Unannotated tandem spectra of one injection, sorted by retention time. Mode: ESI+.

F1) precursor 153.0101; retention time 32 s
[
72.938	14
78.997	55
88.991	16
97.007	100
101.015	46
104.994	24
127.001	17
139.001	21
140.982	24
141.015	40
]

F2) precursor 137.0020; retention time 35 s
[
77.985	27
80.031	9
80.044	9
86.006	14
86.993	79
95.008	100
95.999	75
97.000	17
104.015	40
116.006	18
]

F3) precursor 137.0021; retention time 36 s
[
76.999	19
77.987	69
86.004	72
86.993	95
87.931	16
95.010	100
95.999	78
104.017	75
106.006	18
116.007	64
]

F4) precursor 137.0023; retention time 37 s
[
77.987	39
86.004	19
86.993	78
87.990	15
89.935	10
95.009	71
95.999	86
96.998	11
104.015	100
116.004	44
]

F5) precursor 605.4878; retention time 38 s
[
152.947	57
155.934	22
170.957	100
171.956	11
188.971	22
321.926	12
545.487	94
545.981	18
546.483	11
575.492	28
]

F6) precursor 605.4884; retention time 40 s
[
137.921	9
152.949	38
155.933	12
170.958	100
188.969	8
433.952	7
454.942	10
545.490	79
545.988	13
565.958	14
]

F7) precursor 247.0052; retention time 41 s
[
125.001	27
143.011	50
143.985	36
153.894	38
159.006	100
168.917	37
168.993	38
171.904	79
186.929	68
187.002	92
]

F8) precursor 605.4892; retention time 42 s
[
137.924	15
152.947	61
155.934	43
170.958	99
173.942	15
188.971	15
247.934	14
545.490	100
545.987	20
566.489	16
]

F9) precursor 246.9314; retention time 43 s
[
90.903	17
143.013	38
143.985	23
153.894	25
159.007	100
168.918	19
168.991	18
171.904	44
186.928	26
187.003	44
]

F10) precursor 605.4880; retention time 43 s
[
137.922	13
150.953	17
152.947	48
155.933	26
170.957	100
188.967	17
489.491	13
545.489	54
545.993	32
565.967	12
]

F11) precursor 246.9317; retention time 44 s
[
125.002	34
143.012	34
143.984	36
153.894	26
159.007	100
168.921	15
168.990	26
171.905	34
186.928	58
187.002	48
]

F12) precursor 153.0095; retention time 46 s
[
78.997	69
97.008	100
101.011	34
108.989	20
110.019	35
120.993	10
123.007	19
140.978	32
141.018	17
141.987	19
]

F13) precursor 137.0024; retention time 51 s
[
76.997	15
77.988	32
78.010	8
86.002	9
86.993	80
87.994	8
95.009	100
95.997	29
104.014	54
116.005	12
]

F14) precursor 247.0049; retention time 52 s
[
125.002	22
143.012	67
143.985	40
153.896	39
159.007	100
168.917	50
168.992	50
171.905	47
186.928	62
187.001	64
]

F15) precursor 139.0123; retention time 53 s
[
78.995	22
81.010	8
86.992	7
87.995	5
88.990	8
95.005	5
97.008	100
99.003	14
108.988	7
122.969	12
]

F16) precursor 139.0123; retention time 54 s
[
78.996	32
79.020	13
87.956	9
88.011	8
97.007	100
100.998	11
109.011	9
116.966	11
122.970	20
123.976	14
]

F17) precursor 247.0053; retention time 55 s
[
125.000	15
141.002	17
143.011	29
153.895	19
159.006	100
168.916	16
168.991	33
171.905	38
186.927	66
187.003	43
]

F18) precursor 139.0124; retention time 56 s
[
78.995	21
96.000	10
97.007	100
98.993	11
104.957	18
105.967	7
109.012	8
117.000	15
122.969	9
123.976	9
]

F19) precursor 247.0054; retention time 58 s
[
125.003	20
143.013	51
143.983	43
153.892	19
159.007	100
168.917	17
168.990	48
171.904	31
186.929	40
187.002	48
]

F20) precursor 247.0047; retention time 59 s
[
125.003	30
140.997	38
143.014	65
143.982	54
159.007	100
168.917	29
168.994	33
171.903	51
186.928	62
187.003	97
]

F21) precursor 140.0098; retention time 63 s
[
78.999	20
81.999	16
97.006	100
99.004	33
116.966	11
122.984	13
123.939	15
123.968	12
124.964	13
125.003	29
]

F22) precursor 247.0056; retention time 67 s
[
125.001	13
140.996	12
143.013	37
143.986	21
159.007	100
168.918	19
168.993	28
171.906	50
186.930	52
187.001	61
]

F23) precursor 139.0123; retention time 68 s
[
78.994	47
86.935	13
93.980	8
97.007	100
100.996	25
108.971	8
108.992	8
120.919	10
122.971	11
124.975	11
]

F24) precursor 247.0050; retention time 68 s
[
125.001	25
140.998	17
143.014	48
143.984	30
153.893	24
159.008	100
168.992	32
171.905	43
186.930	56
187.003	50
]

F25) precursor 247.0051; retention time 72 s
[
125.002	20
140.997	21
143.012	60
143.983	38
159.008	100
168.917	22
168.991	32
171.904	25
186.929	68
187.002	64
]

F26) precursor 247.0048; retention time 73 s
[
90.903	15
125.001	21
140.995	17
143.011	36
143.983	27
153.892	19
159.007	100
171.904	29
186.928	37
187.004	41
]

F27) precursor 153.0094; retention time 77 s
[
78.995	34
97.008	100
102.009	13
109.008	12
110.020	18
118.015	16
122.971	11
123.010	21
140.980	21
141.018	15
]

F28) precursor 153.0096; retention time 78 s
[
78.996	36
79.018	7
85.909	8
97.006	100
101.013	9
104.995	10
123.010	26
125.002	7
140.981	18
141.015	18
]

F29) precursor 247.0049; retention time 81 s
[
125.000	33
143.011	53
143.985	33
153.894	33
159.006	100
168.993	38
171.905	47
186.927	48
187.002	84
189.918	26
]

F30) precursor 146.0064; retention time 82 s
[
77.988	85
86.003	56
86.993	43
95.009	76
95.997	100
100.944	25
104.014	89
126.971	19
134.921	48
136.912	24
]

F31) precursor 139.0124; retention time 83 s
[
78.995	32
79.023	15
90.981	6
97.007	100
100.992	8
101.994	5
104.958	6
115.019	15
122.970	34
]

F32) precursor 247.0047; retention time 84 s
[
140.996	31
143.013	69
143.984	39
153.898	17
159.008	98
168.916	36
168.990	22
171.904	90
186.929	55
187.003	100
]

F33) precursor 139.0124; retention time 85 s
[
78.994	23
79.022	13
91.989	11
97.007	100
99.003	14
100.986	7
101.993	14
109.011	6
112.968	7
120.992	8
]

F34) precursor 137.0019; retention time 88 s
[
77.987	33
85.979	11
86.006	41
86.971	10
86.993	53
92.966	11
95.009	100
95.999	92
104.014	18
116.005	11
]

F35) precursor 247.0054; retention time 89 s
[
125.003	27
140.995	35
143.013	62
143.984	51
153.896	30
159.006	100
168.992	43
171.903	31
186.928	43
187.003	85
]

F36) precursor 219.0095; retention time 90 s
[
122.986	6
125.972	11
134.954	17
140.995	20
143.983	47
144.967	6
150.950	6
152.968	12
159.006	100
219.012	9
]

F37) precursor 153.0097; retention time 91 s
[
78.994	17
79.021	29
97.008	100
115.020	12
118.017	28
120.992	15
122.974	16
140.981	21
141.013	17
141.991	23
]

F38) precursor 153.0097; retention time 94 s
[
78.995	36
79.020	18
88.992	20
96.988	18
97.007	100
104.995	15
118.017	12
123.011	15
127.000	12
140.980	23
]

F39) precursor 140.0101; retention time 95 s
[
78.000	20
78.994	24
80.988	11
97.008	100
99.002	55
104.956	16
110.983	19
115.022	15
119.011	20
124.963	45
]

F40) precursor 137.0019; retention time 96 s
[
76.998	20
77.988	12
78.997	13
86.004	16
86.993	63
87.027	24
95.007	95
95.999	100
99.002	11
104.015	35
]

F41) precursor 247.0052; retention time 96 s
[
90.904	20
125.001	20
143.012	38
153.895	38
159.007	100
168.916	33
168.993	24
171.903	28
186.927	33
187.000	64
]

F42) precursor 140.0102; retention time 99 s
[
78.997	27
79.023	10
80.995	14
88.991	26
97.007	100
99.004	15
111.007	11
116.965	14
117.013	25
124.964	22
]

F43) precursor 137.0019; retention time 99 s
[
77.988	89
79.009	15
86.003	54
86.993	49
95.008	100
95.997	57
104.015	45
106.011	13
116.008	19
122.974	16
]

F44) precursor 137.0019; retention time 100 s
[
77.988	37
78.990	11
79.020	7
86.003	15
86.993	82
95.008	100
95.999	95
104.012	70
105.004	8
116.003	10
]

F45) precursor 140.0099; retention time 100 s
[
78.984	26
78.999	40
80.946	27
88.990	28
95.988	33
97.006	100
99.003	79
110.000	27
124.956	50
132.001	34
]

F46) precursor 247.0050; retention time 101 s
[
125.001	18
143.011	39
143.982	35
153.895	25
159.007	100
168.916	28
168.991	35
171.905	35
186.928	41
187.002	68
]

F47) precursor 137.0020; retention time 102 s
[
77.988	23
86.004	18
86.993	28
87.929	8
95.009	100
95.998	43
97.003	10
104.013	24
108.016	6
125.011	8
]

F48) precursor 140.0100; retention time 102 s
[
78.996	95
79.022	79
80.993	66
87.956	29
88.988	44
97.009	100
116.969	35
119.016	32
122.969	26
124.963	78
]

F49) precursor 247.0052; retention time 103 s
[
125.001	20
143.013	40
143.986	18
153.893	27
159.008	100
168.916	25
168.993	35
171.906	38
186.927	62
187.001	67
]

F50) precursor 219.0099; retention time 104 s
[
97.007	5
125.974	15
140.996	19
141.992	8
143.982	40
152.964	5
157.013	6
159.008	100
160.009	5
200.999	5
]

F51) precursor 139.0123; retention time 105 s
[
78.996	34
88.991	10
97.007	100
97.994	7
106.975	7
108.989	13
110.018	13
118.020	8
122.975	9
125.974	10
]

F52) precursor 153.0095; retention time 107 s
[
78.994	22
97.007	100
101.014	27
109.008	17
110.017	36
118.016	31
123.009	20
132.014	22
140.977	18
141.991	14
]

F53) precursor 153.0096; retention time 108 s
[
78.995	39
79.018	15
97.008	100
101.012	25
104.999	14
106.972	12
109.010	15
123.009	42
140.980	22
141.017	20
]

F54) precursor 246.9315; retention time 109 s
[
125.003	22
143.012	44
143.984	25
153.895	22
159.008	100
168.993	30
171.903	40
186.927	40
187.002	36
189.913	18
]

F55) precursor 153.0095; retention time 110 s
[
78.996	53
79.020	16
97.009	100
101.015	22
108.987	23
109.008	28
110.019	28
123.005	18
140.979	36
141.015	32
]

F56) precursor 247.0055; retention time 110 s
[
125.001	38
143.012	56
143.982	40
153.893	29
159.008	79
168.916	38
168.992	37
171.906	63
186.928	70
187.002	100
]

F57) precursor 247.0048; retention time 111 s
[
125.001	17
143.012	37
143.985	42
153.895	34
159.007	100
168.918	32
168.989	33
171.902	49
186.928	80
187.002	54
]

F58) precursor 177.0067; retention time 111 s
[
86.003	28
86.996	20
95.010	100
96.004	29
97.005	14
104.014	33
105.012	11
116.005	12
117.006	17
118.000	11
]

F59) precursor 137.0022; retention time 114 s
[
76.999	7
77.987	15
86.004	24
86.992	82
91.075	7
95.009	100
95.999	56
97.003	11
104.014	39
125.010	10
]

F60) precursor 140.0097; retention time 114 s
[
78.998	53
88.995	22
91.954	27
95.999	25
97.007	100
99.006	63
101.005	29
108.973	20
122.971	30
127.000	21
]

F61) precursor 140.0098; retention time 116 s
[
88.959	35
97.000	100
99.002	63
109.953	38
110.009	36
110.982	78
117.980	38
119.019	32
124.964	98
127.972	33
]

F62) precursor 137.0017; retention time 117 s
[
70.962	4
77.990	18
86.004	16
86.993	32
95.010	100
95.999	56
97.007	4
104.013	40
116.005	10
125.015	6
]

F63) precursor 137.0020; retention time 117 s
[
77.987	9
85.987	5
86.002	14
86.992	64
91.941	5
95.009	100
95.998	42
104.015	35
107.001	6
116.008	5
]

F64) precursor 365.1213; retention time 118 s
[
107.051	6
150.947	5
159.016	10
170.996	5
276.052	5
283.313	11
287.077	12
289.091	5
305.098	6
365.120	100
]

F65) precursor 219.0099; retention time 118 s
[
79.021	7
97.010	7
98.999	7
140.996	11
143.984	27
152.968	6
158.955	8
159.008	100
200.999	7
219.008	8
]

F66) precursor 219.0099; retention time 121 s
[
78.996	7
97.007	9
99.003	15
122.984	9
134.955	11
140.998	20
143.985	39
152.969	7
159.008	100
219.013	12
]

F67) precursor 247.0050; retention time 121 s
[
125.001	27
143.013	38
143.985	39
153.894	36
159.007	100
168.918	30
168.992	36
171.904	44
186.929	72
187.001	49
]

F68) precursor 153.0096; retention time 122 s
[
78.996	33
97.008	100
101.014	29
104.994	14
109.012	20
118.018	16
123.011	24
132.011	17
140.983	18
141.989	21
]

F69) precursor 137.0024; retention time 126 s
[
72.102	7
77.987	39
79.984	9
86.003	33
86.991	85
95.009	100
95.998	78
104.014	35
116.004	25
125.011	8
]

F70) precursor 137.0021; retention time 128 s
[
77.001	7
77.987	26
86.004	39
86.993	73
91.055	5
95.010	76
95.999	100
97.002	9
104.015	57
105.011	6
]

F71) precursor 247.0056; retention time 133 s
[
125.001	28
140.997	26
143.984	31
153.894	34
159.007	100
168.918	25
168.991	35
171.904	50
186.928	70
187.002	70
]

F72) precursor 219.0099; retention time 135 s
[
97.007	7
134.957	8
140.998	10
143.984	26
156.963	3
157.008	3
158.955	4
159.008	100
179.036	4
219.009	9
]

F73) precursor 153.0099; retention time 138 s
[
74.926	14
78.996	26
97.008	100
101.010	26
108.991	17
118.013	18
123.010	16
139.002	15
140.984	19
141.018	28
]

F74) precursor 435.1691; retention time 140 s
[
79.020	79
80.020	7
91.052	20
117.069	46
131.088	28
159.081	57
177.091	20
285.035	9
303.051	100
304.055	16
]

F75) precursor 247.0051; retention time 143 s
[
125.002	31
143.012	36
143.983	26
159.008	100
168.917	34
168.990	27
171.904	38
186.928	50
187.002	59
189.915	19
]

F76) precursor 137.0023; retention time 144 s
[
76.999	9
77.986	9
86.003	22
86.993	65
87.989	8
95.009	100
96.000	50
97.002	10
102.953	8
104.013	43
]

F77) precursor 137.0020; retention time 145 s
[
77.990	8
86.003	25
86.993	87
88.000	14
95.009	94
95.999	100
104.014	47
116.007	27
118.994	13
125.011	13
]

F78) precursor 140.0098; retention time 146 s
[
78.996	100
88.989	31
96.997	84
99.004	68
99.075	41
103.946	29
110.007	25
112.147	28
124.962	47
124.983	29
]

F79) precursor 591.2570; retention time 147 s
[
85.030	13
177.006	11
203.024	19
219.087	11
237.029	13
345.129	12
413.310	15
543.249	100
543.754	59
544.262	17
]

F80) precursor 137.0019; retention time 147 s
[
77.988	20
78.993	9
86.004	8
86.994	52
95.009	100
96.000	46
99.003	8
102.956	8
104.013	32
116.005	16
]

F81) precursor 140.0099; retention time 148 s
[
79.020	15
80.992	20
88.993	15
97.007	100
98.999	19
110.011	17
117.012	28
120.003	27
122.969	31
125.973	17
]

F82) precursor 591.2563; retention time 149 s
[
131.004	24
153.019	66
203.022	31
237.028	32
315.072	31
316.172	48
363.152	24
543.248	100
543.752	93
552.242	36
]

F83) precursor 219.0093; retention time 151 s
[
122.025	5
122.980	11
125.975	5
134.955	6
140.995	17
143.983	78
150.952	6
152.967	11
159.007	100
219.010	17
]

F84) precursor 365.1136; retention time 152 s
[
238.088	3
250.089	3
266.084	6
279.117	4
294.079	10
307.111	6
319.108	3
324.090	3
337.119	3
365.115	100
]

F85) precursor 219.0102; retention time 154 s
[
125.974	10
134.939	4
134.956	7
134.983	4
140.998	17
143.985	27
152.968	6
159.008	100
168.974	3
219.011	18
]

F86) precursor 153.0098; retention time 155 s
[
78.997	58
92.948	19
97.008	100
104.994	21
108.968	16
122.971	25
123.009	21
132.011	23
140.984	17
141.016	33
]

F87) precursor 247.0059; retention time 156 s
[
125.000	17
143.012	38
143.982	39
153.894	22
159.008	100
168.918	42
168.992	36
171.906	53
186.928	75
187.002	31
]

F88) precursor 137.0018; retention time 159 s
[
77.987	20
78.015	6
86.002	29
86.993	67
87.929	12
95.008	100
95.999	88
97.004	17
104.013	69
116.006	7
]

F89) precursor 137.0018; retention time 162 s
[
76.998	7
77.989	20
80.012	6
86.004	47
86.993	100
95.009	99
95.999	85
97.006	7
104.016	54
116.004	11
]

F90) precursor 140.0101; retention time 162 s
[
78.996	46
80.995	17
97.007	100
99.002	86
104.016	31
106.990	20
110.006	23
119.018	19
125.960	20
140.007	18
]

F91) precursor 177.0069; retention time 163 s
[
86.004	18
86.994	14
95.009	100
96.007	14
104.015	61
105.012	11
116.005	11
117.001	11
118.000	12
147.008	12
]

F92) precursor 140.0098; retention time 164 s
[
78.997	20
80.993	21
96.989	17
97.009	100
99.004	15
101.996	19
106.959	16
108.971	17
124.966	25
125.977	18
]

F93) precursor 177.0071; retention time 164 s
[
86.003	37
86.995	21
87.998	10
95.009	100
96.005	34
104.014	46
105.011	12
116.007	24
117.003	19
118.002	13
]

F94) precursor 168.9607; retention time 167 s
[
91.995	48
99.997	51
101.001	86
101.998	68
102.996	60
108.018	92
109.012	82
110.006	100
112.002	65
153.895	51
]

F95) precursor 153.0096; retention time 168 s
[
74.927	39
78.996	37
88.990	16
97.008	100
101.013	31
102.005	25
108.990	36
109.011	25
123.011	21
141.016	44
]

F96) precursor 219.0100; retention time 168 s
[
99.004	7
125.973	8
132.942	4
140.995	26
143.982	38
158.889	5
159.007	100
195.000	5
200.998	6
219.013	9
]

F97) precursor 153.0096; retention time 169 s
[
74.931	35
78.995	28
90.948	24
92.949	19
97.007	100
101.013	31
102.001	19
134.920	18
140.983	26
141.008	23
]

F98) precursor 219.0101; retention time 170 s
[
80.984	4
92.977	7
97.009	5
99.002	11
122.989	4
140.997	24
143.984	38
159.007	100
205.986	5
219.009	14
]

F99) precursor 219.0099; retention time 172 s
[
79.016	9
117.013	7
140.975	6
140.997	18
143.983	61
159.007	100
177.014	7
201.001	6
203.986	6
219.012	8
]

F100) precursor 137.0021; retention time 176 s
[
77.987	22
86.003	17
86.992	52
95.009	61
95.999	100
97.004	7
102.953	6
104.015	46
116.006	18
125.011	14
]

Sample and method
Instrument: Maxis II HD Bruker q-TOF
Preparation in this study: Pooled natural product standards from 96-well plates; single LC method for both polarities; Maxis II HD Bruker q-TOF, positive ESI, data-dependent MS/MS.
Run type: standard
Study: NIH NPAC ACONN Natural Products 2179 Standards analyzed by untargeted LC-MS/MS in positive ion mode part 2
